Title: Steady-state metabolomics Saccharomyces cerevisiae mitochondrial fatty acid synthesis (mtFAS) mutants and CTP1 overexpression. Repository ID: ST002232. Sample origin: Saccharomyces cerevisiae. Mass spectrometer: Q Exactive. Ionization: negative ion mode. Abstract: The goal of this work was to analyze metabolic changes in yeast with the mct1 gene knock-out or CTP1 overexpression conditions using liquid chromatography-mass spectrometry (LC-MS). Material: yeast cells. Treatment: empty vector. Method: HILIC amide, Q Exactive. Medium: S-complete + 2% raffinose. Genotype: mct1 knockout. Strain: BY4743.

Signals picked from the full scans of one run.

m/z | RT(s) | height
134.047 | 915 | 2.0e6
87.009 | 915 | 1.9e6
129.020 | 916 | 1.7e6
124.041 | 916 | 2.0e6
194.906 | 918 | 1.9e6
113.025 | 919 | 1.3e6
470.207 | 920 | 9.7e6
308.154 | 920 | 1.9e6
96.970 | 921 | 8.5e6
217.119 | 921 | 2.8e6
111.009 | 922 | 2.9e6
271.081 | 922 | 4.7e6
695.439 | 922 | 3.5e6
619.305 | 923 | 3.8e6
385.172 | 924 | 3.1e6
96.970 | 924 | 9.4e6
369.198 | 924 | 4.2e6
522.331 | 924 | 2.8e6
445.193 | 925 | 4.0e6
174.102 | 925 | 4.3e6
114.056 | 925 | 1.8e6
157.081 | 925 | 1.3e6
111.009 | 925 | 2.8e6
293.063 | 926 | 1.3e6
173.094 | 927 | 5.0e6
341.192 | 927 | 1.5e6
146.095 | 927 | 7.7e6
111.009 | 927 | 3.4e6
313.186 | 928 | 1.5e6
111.009 | 929 | 3.5e6
145.158 | 929 | 1.5e6
146.104 | 929 | 1.3e6
96.970 | 930 | 8.1e6
147.105 | 930 | 1.4e6
145.093 | 931 | 8.9e6
154.062 | 931 | 5.2e6
111.009 | 931 | 4.6e6
478.168 | 931 | 3.7e6
132.030 | 931 | 4.6e6
145.093 | 932 | 8.7e6
173.110 | 932 | 2.3e6
316.115 | 932 | 1.5e6
133.014 | 936 | 6.1e6
146.046 | 936 | 2.3e6
111.009 | 938 | 8.7e6
75.009 | 938 | 3.1e6
98.025 | 938 | 2.4e6
117.020 | 938 | 2.4e6
96.009 | 938 | 1.3e6
75.009 | 940 | 2.7e6
96.970 | 940 | 8.4e6
78.959 | 940 | 6.7e6
116.929 | 940 | 3.3e6
115.004 | 940 | 2.4e6
145.093 | 941 | 2.2e6
78.959 | 942 | 6.8e6
75.009 | 942 | 3.0e6
117.020 | 942 | 1.7e6
124.041 | 943 | 2.6e6
98.025 | 943 | 2.4e6
128.036 | 944 | 7.8e6
194.906 | 944 | 4.4e6
134.048 | 944 | 3.6e6
87.009 | 944 | 2.1e6
129.020 | 944 | 1.6e6
75.009 | 944 | 3.4e6
96.970 | 949 | 6.5e6
133.015 | 951 | 6.0e6
96.970 | 951 | 5.8e6
96.970 | 957 | 5.8e6
78.959 | 957 | 5.0e6
191.026 | 957 | 1.6e6
96.970 | 958 | 5.3e6
75.009 | 959 | 3.5e6
217.003 | 961 | 2.3e6
96.960 | 961 | 1.9e6
134.895 | 961 | 2.0e6
173.009 | 961 | 1.9e6
96.960 | 963 | 1.8e6
75.009 | 963 | 4.3e6
75.009 | 968 | 3.3e6
134.895 | 968 | 2.2e6
173.009 | 968 | 1.6e6
75.009 | 970 | 2.8e6
98.025 | 972 | 2.3e6
75.009 | 975 | 3.7e6
78.959 | 977 | 2.5e6
101.025 | 977 | 2.4e6
113.025 | 977 | 1.4e6
75.009 | 979 | 2.4e6
194.906 | 979 | 3.0e6
133.015 | 979 | 2.8e6
116.929 | 979 | 2.8e6
134.895 | 979 | 2.6e6
87.009 | 979 | 1.8e6
173.009 | 979 | 1.5e6
78.959 | 980 | 4.2e6
75.009 | 981 | 3.2e6
98.025 | 981 | 2.6e6
85.005 | 984 | 1.3e6
96.960 | 984 | 3.9e6
133.015 | 986 | 3.0e6
101.025 | 986 | 2.3e6
75.009 | 987 | 3.8e6
96.970 | 988 | 4.9e6
75.009 | 989 | 3.8e6
194.906 | 990 | 3.1e6
134.895 | 990 | 2.3e6
338.989 | 992 | 1.8e6
98.025 | 992 | 2.4e6
101.025 | 992 | 2.0e6
75.009 | 993 | 3.3e6
96.970 | 993 | 4.5e6
194.906 | 993 | 3.3e6
134.895 | 993 | 2.2e6
192.023 | 994 | 1.5e6
96.970 | 996 | 4.2e6
75.009 | 996 | 3.5e6
111.009 | 1000 | 7.7e6
96.970 | 1000 | 4.3e6
194.906 | 1000 | 2.8e6
134.895 | 1000 | 1.9e6
133.015 | 1000 | 2.5e6
75.009 | 1001 | 3.1e6
78.959 | 1002 | 4.1e6
87.009 | 1002 | 1.7e6
173.009 | 1002 | 1.4e6
194.906 | 1002 | 4.9e6
116.929 | 1002 | 4.1e6
134.895 | 1002 | 3.3e6
85.004 | 1004 | 1.7e6
133.015 | 1004 | 2.6e6
78.959 | 1005 | 1.4e6
85.004 | 1007 | 1.5e6
75.009 | 1007 | 3.1e6
134.895 | 1010 | 2.9e6
111.009 | 1010 | 1.0e7
96.970 | 1012 | 4.3e6
75.009 | 1014 | 3.2e6
85.004 | 1015 | 1.8e6
134.895 | 1016 | 3.5e6
133.014 | 1016 | 3.2e6
173.009 | 1016 | 1.7e6
87.009 | 1016 | 1.7e6
194.906 | 1016 | 4.6e6
116.929 | 1016 | 3.3e6
75.009 | 1016 | 3.3e6
98.025 | 1016 | 2.5e6
111.009 | 1019 | 1.1e7
194.906 | 1019 | 4.1e6
116.929 | 1019 | 3.5e6
134.895 | 1019 | 2.6e6
75.009 | 1021 | 2.9e6
134.895 | 1022 | 2.7e6
192.023 | 1022 | 1.8e6
194.906 | 1022 | 4.8e6
116.929 | 1022 | 3.7e6
96.970 | 1023 | 4.6e6
78.959 | 1025 | 3.3e6
75.009 | 1025 | 3.5e6
98.025 | 1025 | 2.2e6
122.025 | 1025 | 2.0e6
134.895 | 1025 | 2.6e6
111.009 | 1026 | 1.0e7
194.906 | 1026 | 4.3e6
116.929 | 1026 | 3.2e6
217.003 | 1026 | 2.3e6
173.009 | 1026 | 1.4e6
133.015 | 1027 | 2.4e6
78.959 | 1027 | 4.0e6
338.989 | 1027 | 1.6e6
75.009 | 1029 | 3.5e6
96.970 | 1033 | 4.8e6
98.025 | 1033 | 2.2e6
78.959 | 1035 | 4.6e6
194.906 | 1036 | 4.9e6
134.895 | 1036 | 2.4e6
192.023 | 1036 | 1.9e6
173.009 | 1036 | 1.4e6
96.970 | 1036 | 4.1e6
75.009 | 1037 | 3.4e6
96.970 | 1038 | 4.7e6
75.009 | 1039 | 3.3e6
96.970 | 1041 | 5.0e6
78.959 | 1041 | 4.7e6
96.960 | 1041 | 1.6e6
111.009 | 1041 | 8.7e6
134.895 | 1041 | 1.8e6
194.906 | 1041 | 3.0e6
75.009 | 1043 | 3.2e6
85.004 | 1045 | 1.5e6
78.959 | 1045 | 2.4e6
134.895 | 1046 | 2.3e6
133.014 | 1046 | 1.9e6
173.009 | 1046 | 1.3e6
96.970 | 1048 | 4.9e6
134.895 | 1048 | 1.9e6
75.009 | 1049 | 3.1e6
75.009 | 1051 | 3.3e6
75.009 | 1052 | 3.2e6
